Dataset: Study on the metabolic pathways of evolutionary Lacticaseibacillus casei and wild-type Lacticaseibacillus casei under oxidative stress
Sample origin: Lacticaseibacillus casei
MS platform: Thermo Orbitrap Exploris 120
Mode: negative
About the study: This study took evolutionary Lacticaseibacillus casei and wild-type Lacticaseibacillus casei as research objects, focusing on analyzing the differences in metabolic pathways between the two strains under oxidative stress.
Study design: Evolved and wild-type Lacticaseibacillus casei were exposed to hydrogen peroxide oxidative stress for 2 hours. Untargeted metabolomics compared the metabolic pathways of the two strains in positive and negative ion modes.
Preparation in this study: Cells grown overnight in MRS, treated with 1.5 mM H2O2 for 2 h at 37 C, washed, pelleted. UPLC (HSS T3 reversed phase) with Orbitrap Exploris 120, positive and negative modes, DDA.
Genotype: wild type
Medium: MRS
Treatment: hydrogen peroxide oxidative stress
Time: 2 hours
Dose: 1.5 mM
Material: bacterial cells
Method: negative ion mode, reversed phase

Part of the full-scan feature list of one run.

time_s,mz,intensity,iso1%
206,490.1949,3.2e6,26
206,425.2045,2.9e6,20
206,648.3146,9.0e5,33
206,299.1448,7.3e5,-
206,300.1359,4.8e5,-
206,843.3375,4.7e5,-
206,459.2103,4.5e5,-
206,369.1782,1.9e6,21
206,328.2246,1.7e6,20
206,760.3356,9.3e5,41
206,582.2541,4.3e5,-
206,944.4517,4.2e5,81
207,633.2719,1.1e6,34
207,698.3380,1.1e6,-
207,401.2409,7.8e5,26
207,421.1369,5.7e5,-
207,301.1408,5.7e5,-
207,555.2795,5.0e5,-
207,408.1778,4.9e5,-
207,487.2412,4.8e5,-
207,564.2321,4.7e5,-
207,459.2464,4.6e5,-
207,312.1569,2.1e6,18
207,314.1151,8.4e5,-
207,403.1623,6.2e5,30
207,230.1036,6.2e5,-
207,330.1100,6.2e5,-
207,664.2959,6.1e5,42
207,348.1334,5.7e5,-
207,721.3900,4.8e5,43
207,468.2476,4.7e5,-
207,261.1248,2.3e6,22
207,427.1841,1.8e6,18
207,342.1197,7.1e5,-
207,553.2632,5.3e5,-
207,800.8918,4.8e5,107
207,383.1943,4.4e5,-
207,570.2430,4.3e5,-
207,819.4383,1.6e6,44
207,638.2822,1.1e6,22
207,440.2520,1.1e6,25
207,429.2359,9.4e5,25
207,173.0934,8.9e5,-
207,72.2657,8.7e5,-
207,478.2422,6.0e5,-
207,389.1835,5.1e5,-
207,954.4593,5.0e5,45
207,699.3612,4.7e5,44
208,649.7883,2.3e6,66
208,770.4073,2.1e6,35
208,280.1194,1.7e6,16
208,541.2999,1.3e6,26
208,190.0876,1.2e6,-
208,686.3670,8.5e5,29
208,724.3177,8.0e5,39
208,604.2386,5.3e5,-
208,215.1040,1.9e6,9
208,754.4124,1.2e6,44
208,172.0770,1.0e6,-
208,454.2676,1.0e6,-
208,480.2834,8.3e5,26
208,606.7645,5.5e5,59
208,659.3093,5.3e5,54
208,646.2569,5.2e5,-
208,243.0990,4.6e5,-
208,397.2461,3.0e6,21
208,259.1303,2.7e6,14
208,518.2627,6.8e5,-
208,302.1516,6.2e5,-
208,525.2329,5.5e5,-
208,247.0728,5.1e5,-
208,585.2681,5.0e5,50
208,519.2674,4.5e5,-
208,505.1956,4.4e5,-
208,272.1619,4.2e5,-
209,525.3050,1.1e6,26
209,399.1890,9.7e5,22
209,334.1180,7.1e5,-
209,427.2565,5.1e5,-
209,910.9167,4.8e5,79
209,511.2893,3.3e6,25
209,715.2795,2.6e6,39
209,501.2570,1.1e6,-
209,479.2153,7.6e5,26
209,197.0935,6.8e5,-
209,413.2410,5.2e5,-
209,300.0994,1.9e6,22
209,691.3432,1.7e6,38
209,243.1718,1.1e6,-
209,645.2750,4.7e5,-
209,567.2794,1.6e6,28
209,202.0723,1.3e6,-
209,588.7465,5.9e5,54
209,633.2908,5.8e5,60
209,882.3559,5.2e5,62
210,483.2466,3.4e6,24
210,305.0704,3.1e6,16
210,207.0301,2.8e6,11
210,169.9919,2.4e6,7
210,275.1040,1.5e6,17
210,277.0964,1.4e6,-
210,342.1672,1.2e6,14
210,772.3814,1.1e6,86
210,126.0020,8.3e5,-
210,350.1724,7.9e5,-
210,197.1298,5.9e5,-
210,225.0408,5.9e5,-
210,358.1775,5.4e5,-
210,642.3481,4.9e5,-
210,304.1153,4.6e5,-
210,477.1630,4.5e5,-
210,447.2253,4.3e5,-
210,721.3177,2.8e6,33
210,356.0989,1.5e6,18
210,844.4350,6.7e5,59
210,279.0932,5.3e5,-
210,736.3921,4.3e5,-
210,502.2682,4.2e5,-
210,130.0875,1.2e6,-
210,915.4251,7.4e5,69
210,634.2568,2.1e6,30
210,173.0933,1.3e6,-
210,229.1197,1.2e6,-
210,770.3597,7.4e5,-
210,508.2413,6.0e5,-
210,491.1788,5.8e5,-
210,721.3542,4.8e5,-
210,455.2515,4.7e5,-
211,542.2477,8.4e5,20
211,427.2200,7.7e5,18
211,448.2311,5.4e5,26
211,858.4016,3.0e6,50
211,326.1725,2.7e6,13
211,320.1619,1.9e6,16
211,328.2245,1.8e6,17
211,439.2207,1.3e6,21
211,300.1358,9.8e5,-
211,565.2635,9.0e5,28
211,482.2990,7.9e5,-
211,492.2575,6.8e5,23
211,406.1390,5.8e5,-
211,364.2012,5.8e5,-
211,520.2515,5.6e5,-
211,535.2408,4.8e5,-
211,362.1492,9.6e5,13
211,75.8204,7.0e5,-
211,334.1776,5.7e5,-
211,705.3950,5.0e5,-
211,385.2462,4.6e5,-
212,892.4551,2.5e6,87
212,674.3167,1.8e6,31
212,178.0512,1.4e6,-
212,287.1252,7.4e5,-
212,362.1359,4.6e5,-
212,210.0775,4.6e5,-
212,315.1202,2.5e6,14
212,304.1042,1.3e6,-
212,573.2896,1.0e6,21
212,70.3700,5.0e5,-
212,477.1990,4.8e5,-
212,227.1292,4.6e5,-
212,357.2145,1.6e6,15
212,415.1992,6.0e5,25
212,584.2134,5.1e5,-
212,462.2465,4.7e5,-
212,358.1986,2.3e6,16
212,626.3525,2.3e6,33
212,371.2302,9.8e5,-
212,378.1674,7.9e5,-
212,233.0571,6.3e5,-
212,366.1804,5.9e5,-
212,340.2243,5.0e5,-
212,204.9725,4.7e5,-
212,449.2043,4.7e5,31
212,421.2091,4.5e5,-
212,665.3283,4.3e5,-
213,657.3264,2.8e6,36
213,441.2360,1.5e6,22
213,202.9755,1.2e6,-
213,589.2381,1.2e6,60
213,652.3684,9.1e5,-
213,404.1467,8.4e5,23
213,83.7094,5.0e5,-
213,344.2193,1.4e6,18
213,696.3466,6.1e5,73
213,464.2253,5.3e5,-
213,751.4372,5.1e5,40
213,672.3367,5.0e5,-
213,366.1460,4.7e5,-
213,675.2635,4.2e5,36
213,884.4572,1.9e6,94
213,577.2640,9.9e5,26
213,350.1853,6.8e5,-
213,673.3420,6.7e5,55
213,452.2156,5.4e5,28
213,583.2728,4.3e5,-
214,602.3071,9.2e5,42
214,556.3372,8.3e5,31
214,336.1700,6.4e5,-
214,342.2399,6.2e5,-
214,273.0883,5.4e5,-
214,756.3337,5.3e5,38
214,470.2625,3.3e6,21
214,431.2303,2.3e6,27
214,197.1298,1.3e6,-
214,598.2161,1.1e6,25
214,390.1310,1.0e6,25
214,542.3207,9.9e5,33
214,188.0930,6.6e5,-
214,580.2993,4.6e5,-
214,544.2626,4.4e5,-
214,400.2091,1.7e6,-
214,473.2259,1.3e6,24
214,304.1153,1.3e6,-
214,819.3729,1.1e6,44
214,562.2526,8.8e5,29
214,667.4031,6.7e5,39
214,737.3485,5.4e5,41
214,611.3780,4.5e5,-
214,275.1039,4.4e5,-
214,567.3157,4.3e5,34
214,535.2412,4.3e5,-
214,372.2143,3.3e6,20
214,766.3752,2.4e6,82
214,332.1256,1.9e6,20
214,908.4757,4.4e5,-
215,293.1147,2.1e6,17
215,227.0134,2.1e6,11
215,229.1560,1.3e6,14
215,74.0391,9.7e5,-
215,391.1982,7.8e5,19
215,651.3000,6.5e5,26
215,611.2576,5.7e5,41
215,559.2168,5.4e5,31
215,435.2250,5.0e5,-
215,243.1353,1.3e6,16
215,684.3860,1.3e6,41
215,356.1829,1.2e6,15
215,525.3048,1.1e6,33
215,480.2832,8.3e5,-
215,751.3646,2.2e6,43
215,645.2897,1.4e6,38
215,771.3689,1.1e6,43
215,249.0884,1.1e6,-
215,667.8351,6.5e5,-
215,537.2691,6.2e5,-
215,650.2511,5.7e5,37
215,157.0508,4.3e5,-
216,491.2155,3.4e6,28
216,621.2905,2.4e6,25
216,404.1469,1.0e6,21
216,417.2147,9.5e5,27
216,631.3203,9.4e5,25
216,527.1922,6.4e5,23
216,819.4271,5.0e5,47
216,230.0673,4.9e5,-
216,569.2949,4.2e5,-
216,461.1683,3.1e6,23
216,409.2097,8.1e5,-
216,372.1782,5.3e5,-
216,440.2149,4.7e5,-
216,519.2671,4.5e5,-
216,478.2312,1.9e6,25
217,836.4324,3.0e6,47
217,525.2493,1.7e6,39
217,488.2520,1.1e6,-
217,715.2832,8.0e5,42
217,514.2890,5.1e5,-
217,869.4612,4.2e5,50
217,391.2100,2.3e6,20
217,581.2952,1.5e6,26
217,378.2167,1.5e6,17
217,186.1137,1.0e6,-
217,603.2790,8.8e5,28
217,482.2144,7.9e5,26
217,153.0195,7.9e5,-
217,484.2418,5.2e5,34
218,736.3902,3.2e6,41
218,342.2400,3.0e6,19
218,362.2087,8.9e5,18
218,565.1206,7.7e5,31
218,250.0723,7.0e5,18
218,194.0461,6.9e5,-
218,492.2576,5.6e5,22
218,346.1411,5.3e5,-
218,454.2312,5.2e5,-
218,826.3275,5.0e5,40
218,665.3159,2.5e6,35
218,675.3458,2.0e6,33
218,423.2252,1.3e6,21
218,263.1040,5.3e5,-
218,602.2109,4.9e5,37
218,592.2415,4.7e5,-
218,592.7359,4.7e5,45
218,640.3321,4.6e5,-
218,245.1145,4.4e5,-
218,561.2782,8.3e5,27
218,257.1509,6.4e5,-
218,427.2564,5.4e5,-
218,556.2633,4.4e5,33
218,317.1721,1.1e6,14
218,227.1039,1.0e6,-
218,236.0567,9.8e5,16
218,913.4884,7.7e5,51
218,512.2374,5.6e5,26
218,527.2259,5.0e5,40
218,411.2254,4.3e5,-
219,338.0885,1.4e6,17
219,615.3158,7.8e5,55
219,566.7513,6.1e5,-
219,560.2734,6.1e5,-
219,601.3002,1.8e6,36
219,625.3221,1.8e6,31
219,364.1880,9.5e5,-
219,244.0829,7.5e5,-
219,526.3258,5.0e5,-
219,391.1976,4.9e5,-
219,471.2830,4.3e5,-
219,656.2982,2.6e6,72
219,755.3973,8.9e5,39
219,519.2107,7.7e5,32
219,883.4498,5.7e5,84
219,535.1101,5.3e5,28
219,641.2979,5.1e5,33
220,174.0774,2.1e6,8
220,551.2843,1.6e6,27
220,207.0777,1.3e6,13
220,618.2794,1.1e6,37
220,828.4005,9.5e5,47
220,164.0719,8.8e5,-
220,411.2615,6.8e5,26
220,348.1929,5.5e5,-
220,522.3303,4.8e5,36
220,316.1672,4.5e5,-
220,586.2887,4.4e5,51
220,963.5530,4.2e5,-
220,709.3432,2.9e6,37
220,334.1775,2.7e6,18
220,657.3277,1.9e6,37
220,212.0930,1.8e6,10
220,202.1087,1.7e6,12
220,957.5140,1.6e6,51
220,723.3332,5.0e5,35
220,629.3309,4.6e5,49
220,225.1134,1.7e6,14
220,311.0807,1.3e6,15
220,397.2459,1.3e6,-
220,551.2158,9.3e5,38
220,597.2905,5.1e5,-
220,616.2455,3.4e6,34
220,390.1673,1.1e6,-
220,192.0667,8.4e5,-
220,671.3029,4.4e5,52
221,392.1830,2.2e6,26
221,648.3022,4.6e5,72
221,900.4485,2.9e6,53
221,669.3479,2.3e6,32
221,497.3352,1.3e6,26
221,679.3766,9.2e5,31
221,530.2395,1.7e6,23
221,455.2153,1.6e6,20
221,718.3687,5.3e5,-
221,514.3251,4.9e5,29
221,753.3694,3.4e6,33
221,849.4714,1.5e6,42
221,85.0659,1.1e6,-
221,918.4472,1.0e6,53
221,431.2302,1.0e6,-
221,266.1148,9.0e5,-
221,199.0589,8.2e5,-
221,222.0773,8.2e5,-
221,378.2034,7.4e5,-
221,285.1322,4.9e5,-
221,404.1832,4.3e5,-
221,255.9365,4.2e5,-
222,535.2789,4.9e5,-
222,374.2086,2.1e6,20
222,130.0874,1.5e6,-
222,255.1352,9.3e5,-
222,439.2930,7.5e5,29
222,652.3319,7.3e5,31
222,341.1914,7.0e5,-
222,437.2772,6.6e5,31
222,406.1987,5.6e5,-
223,723.4029,1.8e6,35
223,397.2096,1.1e6,18
223,490.2773,5.2e5,-
223,927.5026,4.9e5,46
223,893.4975,4.9e5,41
223,539.2646,5.9e5,-
223,524.2736,5.2e5,36
223,121.0296,3.1e6,8
223,797.3954,2.2e6,37
223,637.2272,1.1e6,35
223,376.2244,1.0e6,18
223,189.0770,8.3e5,-
223,298.1299,5.8e5,-
223,477.2351,5.3e5,50
223,316.1670,5.1e5,-
223,496.3145,4.4e5,-
